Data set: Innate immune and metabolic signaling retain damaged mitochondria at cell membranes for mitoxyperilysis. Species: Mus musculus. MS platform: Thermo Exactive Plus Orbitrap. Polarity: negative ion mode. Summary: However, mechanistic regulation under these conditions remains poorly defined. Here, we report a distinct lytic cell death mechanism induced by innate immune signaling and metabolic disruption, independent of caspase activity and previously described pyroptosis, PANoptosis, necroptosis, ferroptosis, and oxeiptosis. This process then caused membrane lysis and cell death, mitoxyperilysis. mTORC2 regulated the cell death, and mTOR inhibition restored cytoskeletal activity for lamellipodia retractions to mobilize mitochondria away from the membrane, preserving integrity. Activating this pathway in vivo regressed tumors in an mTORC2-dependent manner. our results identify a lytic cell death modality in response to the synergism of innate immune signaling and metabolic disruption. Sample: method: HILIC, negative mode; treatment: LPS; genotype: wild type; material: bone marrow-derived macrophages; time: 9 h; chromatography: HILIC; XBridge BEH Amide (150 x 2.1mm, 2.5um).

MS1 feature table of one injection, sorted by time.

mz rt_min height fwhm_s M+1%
552.0347 16.56 2.7e7 82 20
798.0479 16.56 5.4e6 44 27
880.0518 16.56 3.6e6 41 -
364.9788 16.56 2.4e6 44 -
455.0133 16.56 2.4e6 82 -
838.0475 16.56 1.5e6 34 56
610.9890 16.56 1.2e6 46 20
225.0241 16.60 1.2e6 96 -
551.0314 16.67 1.8e8 82 -
715.0407 16.67 8.3e7 44 20
388.0295 16.67 3.1e7 93 -
797.0445 16.67 2.8e7 44 -
634.0401 16.67 2.0e7 80 22
879.0484 16.67 1.4e7 41 -
471.0334 16.67 5.3e6 85 12
373.0105 16.67 2.8e6 82 11
701.0251 16.67 1.3e6 44 -
224.0233 16.71 7.3e6 172 -
537.0159 16.71 2.1e6 78 17
190.0156 16.75 6.0e6 12 -
354.0216 16.75 3.0e6 12 9
600.0308 16.75 2.8e6 12 14
518.0271 16.75 2.8e6 12 15
436.0246 16.75 2.7e6 12 -
108.0125 16.75 2.5e6 9 -
682.0364 16.75 2.1e6 12 -
764.0404 16.75 1.4e6 12 25
272.0184 16.75 1.2e6 12 -
478.9841 16.86 3.1e6 64 -
308.0985 16.90 1.6e6 11 -
498.0553 16.94 7.5e6 11 14
580.0591 16.94 6.7e6 11 16
662.0628 16.94 5.6e6 11 19
744.0667 16.94 4.2e6 11 22
826.0707 16.94 1.9e6 11 26
170.0435 16.98 2.2e7 14 4
416.0526 16.98 9.8e6 11 12
334.0496 16.98 8.0e6 11 9
181.0289 16.98 3.7e6 9 -
252.0463 16.98 3.1e6 11 9
60.0166 16.98 1.8e6 41 -
241.0917 17.02 1.7e6 11 -
212.0653 17.05 8.7e7 11 6
88.0402 17.05 3.6e7 14 3
458.0744 17.05 3.1e7 11 12
376.0715 17.05 3.1e7 11 10
540.0768 17.05 2.9e7 11 13
622.0822 17.05 2.6e7 11 16
130.0622 17.05 2.4e7 11 3
704.0861 17.05 2.1e7 11 20
294.0683 17.05 1.7e7 11 7
786.0901 17.05 1.3e7 11 21
283.1134 17.05 8.5e6 9 -
868.0939 17.05 5.4e6 11 23
693.1314 17.05 3.9e6 9 -
611.1274 17.05 3.9e6 9 17
775.1354 17.05 3.5e6 9 -
529.1221 17.05 3.5e6 9 13
447.1197 17.05 2.8e6 9 -
857.1393 17.05 2.2e6 9 -
365.1166 17.05 1.7e6 9 -
219.0985 17.05 1.4e6 7 -
188.0209 17.05 1.3e6 11 -
127.0013 17.21 2.4e6 160 -
143.0211 17.28 3.8e6 196 -
205.0830 17.28 3.5e6 7 -
287.0859 17.28 1.8e6 9 -
200.0541 17.32 4.8e7 18 5
118.0510 17.32 2.2e7 18 3
446.0631 17.32 7.7e6 18 11
364.0602 17.32 7.2e6 18 13
528.0656 17.32 7.0e6 18 14
259.0909 17.32 5.1e6 16 8
282.0569 17.32 4.9e6 18 11
610.0710 17.32 4.5e6 21 19
692.0750 17.32 3.8e6 16 24
774.0790 17.32 2.7e6 18 28
856.0829 17.32 1.2e6 18 21
346.0558 17.40 4.3e6 27 13
281.0876 17.40 1.9e6 11 -
179.0562 17.40 1.8e6 11 -
382.1354 17.40 1.7e6 11 18
442.1565 17.40 1.7e6 11 15
263.0769 17.40 1.6e6 11 -
170.0435 17.44 1.1e7 11 4
416.0526 17.44 5.5e6 11 12
88.0402 17.44 5.0e6 11 -
498.0553 17.44 5.0e6 11 12
334.0495 17.44 4.7e6 11 11
580.0591 17.44 4.7e6 11 16
662.0628 17.44 3.5e6 14 18
744.0666 17.44 3.0e6 11 25
252.0463 17.44 1.6e6 11 -
826.0706 17.44 1.4e6 11 24
303.0697 17.44 1.3e6 11 -
156.0279 17.51 1.3e7 14 5
402.0370 17.51 8.6e6 14 10
484.0397 17.51 7.8e6 14 12
74.0244 17.51 6.9e6 14 -
566.0436 17.51 6.9e6 14 17
320.0339 17.51 6.6e6 14 9
648.0474 17.51 5.9e6 14 17
730.0514 17.51 5.1e6 14 19
238.0308 17.51 2.0e6 14 7
812.0552 17.51 1.7e6 14 28
191.0674 17.63 2.6e6 7 -
273.0703 17.63 1.7e6 9 -
306.0764 17.66 9.3e7 9 10
328.0585 17.66 3.2e7 9 9
410.0615 17.66 2.6e7 9 9
432.0434 17.66 2.3e7 9 12
350.0405 17.66 1.8e7 9 9
514.0459 17.66 1.7e7 9 13
596.0497 17.66 1.0e7 9 19
678.0554 17.66 6.9e6 9 20
760.0594 17.66 4.2e6 9 23
842.0632 17.66 2.3e6 9 29
705.0657 17.66 1.8e6 7 -
787.0697 17.66 1.5e6 7 -
146.0459 17.70 1.3e8 9 5
168.0279 17.70 6.0e7 9 4
250.0308 17.70 3.5e7 9 6
128.0354 17.70 2.5e7 9 4
578.0435 17.70 1.9e7 11 16
332.0339 17.70 1.8e7 9 9
496.0396 17.70 1.6e7 9 14
414.0370 17.70 1.5e7 9 11
323.0285 17.70 1.5e7 13 9
228.0489 17.70 1.1e7 9 5
660.0473 17.70 1.1e7 11 18
742.0511 17.70 7.8e6 13 20
623.0619 17.70 3.3e6 7 -
102.0560 17.70 3.3e6 9 -
687.0597 17.70 3.3e6 9 -
824.0550 17.70 3.1e6 13 19
605.0542 17.70 3.1e6 9 -
523.0499 17.70 2.7e6 9 -
345.0104 17.70 2.3e6 13 -
769.0636 17.70 2.3e6 9 -
541.0565 17.70 2.2e6 7 -
427.0133 17.70 1.8e6 13 15
519.0750 17.70 1.3e6 7 -
441.0477 17.70 1.3e6 9 -
851.0678 17.70 1.1e6 9 -
60.0167 17.74 1.5e6 13 -
127.0513 17.77 8.8e6 9 5
316.1165 17.77 7.0e6 9 -
242.0798 17.77 3.4e6 9 -
398.1197 17.77 2.1e6 9 -
480.1224 17.77 1.7e6 9 -
562.1262 17.77 1.3e6 9 -
644.1304 17.77 1.3e6 9 -
726.1342 17.77 1.2e6 9 -
227.0649 17.81 8.5e7 13 7
145.0619 17.81 7.9e7 13 5
391.0711 17.81 1.9e7 9 9
309.0679 17.81 1.7e7 9 10
473.0739 17.81 1.4e7 9 12
555.0778 17.81 1.3e7 9 13
637.0817 17.81 8.9e6 9 17
719.0855 17.81 6.7e6 9 24
801.0895 17.81 3.8e6 9 25
347.0397 17.81 3.7e6 11 11
399.1441 17.81 3.6e6 9 13
313.1127 17.81 3.3e6 9 -
413.0529 17.81 2.3e6 9 -
331.0498 17.81 1.6e6 9 -
883.0937 17.81 1.4e6 9 32
495.0556 17.81 1.4e6 9 -
132.0303 17.89 2.9e7 9 3
96.9696 17.89 2.7e7 16 -
236.0152 17.89 7.9e6 9 7
78.9587 17.89 6.6e6 11 -
318.0182 17.89 3.8e6 9 8
564.0279 17.89 2.3e6 9 13
400.0214 17.89 2.1e6 9 -
646.0318 17.89 2.1e6 9 -
482.0240 17.89 1.9e6 9 12
214.0333 17.89 1.8e6 9 -
728.0356 17.89 1.7e6 9 21
506.9011 17.89 1.6e6 14 -
133.0143 17.89 1.4e6 16 -
154.0122 17.89 1.4e6 9 -
282.9576 17.92 2.4e7 18 3
364.9609 17.92 1.7e7 20 6
178.9728 17.92 1.6e7 18 1
446.9638 17.92 1.2e7 23 9
528.9662 17.92 8.1e6 23 11
229.0117 17.92 4.9e6 11 6
260.9755 17.92 4.8e6 18 5
200.9546 17.92 3.3e6 18 -
632.9535 17.92 2.8e6 27 -
424.8984 17.92 1.6e6 14 -
342.8954 17.92 1.6e6 14 -
272.0860 17.92 1.2e6 9 -
186.0384 17.96 2.8e7 14 4
104.0353 17.96 1.2e7 14 2
302.5335 17.96 1.1e7 9 -
350.0446 17.96 5.1e6 14 9
610.9716 17.96 4.2e6 25 15
714.9575 17.96 3.3e6 27 17
313.5243 17.96 3.1e6 9 20
796.9614 17.96 2.6e6 27 16
628.0578 17.96 2.0e6 9 -
303.0351 17.96 1.8e6 9 -
231.0597 17.96 1.5e6 11 -
550.9479 17.96 1.3e6 23 13
710.0614 17.96 1.3e6 9 19
432.0478 18.00 5.5e6 14 12
514.0503 18.00 3.9e6 14 16
268.0412 18.00 2.9e6 14 7
596.0538 18.00 2.8e6 16 20
678.0594 18.00 2.4e6 14 19
760.0634 18.00 1.6e6 14 -
878.9653 18.00 1.5e6 27 27
214.0486 18.08 1.5e7 9 3
296.0515 18.08 4.2e6 9 -
60.0166 18.08 2.1e6 27 -
460.0575 18.08 1.9e6 9 -
378.0546 18.08 1.6e6 9 -
624.0656 18.08 1.4e6 9 21
542.0598 18.08 1.4e6 9 -
213.0493 18.11 1.8e6 16 -
131.0463 18.11 1.5e6 14 -
502.1001 18.19 1.9e6 11 16
584.1038 18.19 1.5e6 11 17
880.0518 18.19 1.5e6 70 -
131.0826 18.23 7.0e6 11 5
256.0914 18.23 6.1e6 11 8
174.0884 18.23 4.0e6 14 5
338.0944 18.23 2.4e6 14 10
420.0975 18.23 2.2e6 11 13
96.9601 18.34 2.3e7 9 -
200.9452 18.34 2.0e7 9 -
282.9481 18.34 1.6e7 9 4
364.9514 18.34 1.1e7 9 4
446.9543 18.34 7.6e6 9 10
528.9567 18.34 5.5e6 11 12
610.9620 18.34 4.6e6 9 13
587.0299 18.34 3.5e6 9 14
565.0481 18.34 3.4e6 11 17
282.0201 18.34 3.2e6 9 21
692.9654 18.34 2.8e6 9 -
669.0337 18.34 2.2e6 14 17
178.9633 18.34 2.2e6 9 -
774.9698 18.34 2.1e6 11 20
118.9420 18.34 1.5e6 9 -
856.9740 18.34 1.4e6 11 -
691.0169 18.34 1.3e6 11 20
179.0562 18.42 3.1e7 9 5
239.0772 18.42 1.0e7 9 5
362.0506 18.42 5.8e6 14 11
161.0456 18.42 1.7e6 9 -
384.0327 18.42 1.3e6 9 11
232.0103 18.46 2.5e6 9 -
500.0011 18.46 1.3e6 7 -
314.0134 18.46 1.3e6 9 -
210.0284 18.46 1.2e6 7 -
250.0388 18.50 1.7e6 9 -
333.0592 18.53 6.2e6 9 10
259.0221 18.53 1.6e6 16 4
879.0484 18.65 6.3e6 67 -
445.0527 18.69 1.7e6 9 -
259.0221 18.93 1.6e6 12 -
300.0006 19.05 1.5e6 9 19
318.5115 19.13 3.1e6 10 -
307.1145 19.13 2.0e6 14 12
329.5025 19.13 1.8e6 10 -
389.1176 19.13 1.8e6 12 13
78.9587 19.32 1.5e6 12 -
443.1405 19.32 1.1e6 12 21
325.9998 19.52 1.2e6 41 8
60.0167 19.56 2.3e6 238 -
222.0148 19.56 1.9e6 46 -
305.0685 19.64 4.6e7 9 24
316.0597 19.64 2.0e7 9 22
327.0507 19.64 1.3e7 9 20
611.1464 19.64 9.6e6 9 22
633.1281 19.64 7.4e6 9 19
677.0934 19.64 5.9e6 9 20
333.0285 19.64 5.4e6 12 -
655.1098 19.64 4.7e6 9 26
306.0666 19.64 3.5e6 9 18
368.0522 19.64 2.7e6 9 23
140.0120 19.64 2.6e6 48 -
344.0195 19.64 2.3e6 12 -
334.0262 19.64 2.1e6 12 25
759.0974 19.64 1.9e6 9 22
326.0428 19.64 1.4e6 9 -
317.0575 19.64 1.3e6 9 -
747.2695 19.84 1.5e6 17 32
425.0806 19.88 2.3e6 12 9
273.1566 20.08 2.0e6 12 8
549.1796 20.12 4.0e6 12 45
540.1743 20.12 1.1e6 12 41
119.0170 20.12 1.1e6 48 3
140.0120 20.20 1.7e6 62 -
154.0623 20.29 2.6e6 27 4
260.1362 20.29 2.2e6 10 6
89.0243 20.29 1.3e6 455 2
274.1407 20.41 1.8e6 20 9
168.0432 20.45 6.1e6 57 3
242.0799 20.45 4.5e6 57 6
217.0030 20.49 2.6e6 15 4
605.1936 20.49 1.3e6 15 22
133.0143 20.66 4.1e6 72 -
78.9588 20.66 1.9e6 147 -
191.0198 20.70 7.2e6 74 6
129.0194 20.70 1.5e6 82 4
890.9737 20.70 1.4e6 12 119
630.2083 20.74 1.9e6 12 59
306.0765 20.78 1.6e6 94 9
85.0293 20.78 1.2e6 87 3
216.1353 20.82 3.4e6 15 8
487.6648 20.86 1.2e6 10 36
452.1885 21.03 1.1e6 10 14
134.8654 21.24 1.2e6 32 -
614.2431 21.44 1.6e6 10 23
767.2498 21.44 1.5e6 12 30
202.1198 21.65 1.6e6 17 6
503.1801 21.86 7.3e6 10 47
494.1561 21.86 2.0e6 10 40
533.1905 21.86 1.4e6 10 48
545.1716 22.03 1.6e6 10 46
134.8654 22.24 1.4e6 65 -
145.0982 22.40 4.1e7 20 7
173.1044 22.44 1.4e7 22 6
131.0826 22.44 5.3e6 22 4
132.8679 22.48 1.4e6 97 -
232.9753 22.65 3.8e6 243 -
323.1460 22.77 4.2e6 17 12
485.1986 22.85 1.3e6 13 18
83.0249 23.36 2.0e6 73 3
68.0137 23.40 1.6e6 83 2
234.9757 23.65 2.0e6 241 -
201.0256 27.97 1.1e7 130 -
203.0231 28.14 1.5e6 130 -
202.0266 28.14 1.2e6 130 -
217.0030 30.56 5.8e6 365 -
72.9928 37.19 1.6e6 1090 -
117.0194 38.24 1.3e6 1072 -
75.0084 41.64 8.1e6 1090 2
293.1758 41.85 6.5e6 10 19
98.0248 41.85 2.6e6 25 3
85.0042 41.85 1.2e6 23 2
68.0138 41.93 1.6e6 17 -
83.0249 41.98 3.0e6 15 2
199.1705 41.98 1.3e6 10 10
227.2017 42.02 1.9e6 10 12
255.2329 42.06 1.2e7 12 17
283.2642 42.14 1.7e6 20 17
125.8999 42.18 1.6e6 35 -
134.8655 42.27 4.3e6 120 -
132.8680 42.27 3.9e6 120 -
136.8629 42.27 1.4e6 87 -
160.8422 42.81 2.6e6 75 -
162.8392 42.85 2.4e6 78 -
187.8611 43.48 1.4e6 70 -
